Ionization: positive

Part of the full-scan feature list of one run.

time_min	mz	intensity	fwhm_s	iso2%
9.00	185.978	7.1e0	5	-
9.00	275.878	7.1e0	4	-
9.01	130.005	1.3e1	5	-
9.01	117.964	9.1e0	5	-
9.01	288.246	6.1e0	2	-
9.03	297.238	1.9e1	4	-
9.03	102.086	8.1e0	2	-
9.05	139.988	2.4e1	4	-
9.05	143.965	1.3e1	8	-
9.05	102.011	1.0e1	4	-
9.05	100.010	8.1e0	5	-
9.07	112.016	4.6e1	29	-
9.07	110.018	3.8e1	33	-
9.07	140.961	8.6e0	4	-
9.07	149.954	8.1e0	4	-
9.07	144.978	7.7e0	3	-
9.08	187.954	6.1e0	4	-
9.09	158.000	1.9e1	3	-
9.09	143.956	1.5e1	5	-
9.09	115.967	1.4e1	3	-
9.09	130.005	1.3e1	4	-
9.11	143.038	7.1e0	6	-
9.12	100.507	2.6e1	14	-
9.12	369.169	4.5e1	3	-
9.12	129.050	1.4e1	4	-
9.13	795.326	5.4e1	3	-
9.13	791.381	4.8e1	3	-
9.13	487.098	4.1e1	4	-
9.14	102.090	1.1e1	8	-
9.18	130.007	1.7e1	4	-
9.18	154.994	1.9e1	2	-
9.18	176.971	8.1e0	5	-
9.19	112.959	1.6e1	12	-
9.20	112.963	1.7e1	5	-
9.20	100.011	9.1e0	6	-
9.20	112.520	7.3e0	8	-
9.21	184.985	1.8e1	7	-
9.23	433.236	1.2e1	4	-
9.23	127.972	6.1e0	3	-
9.23	144.976	6.1e0	5	-
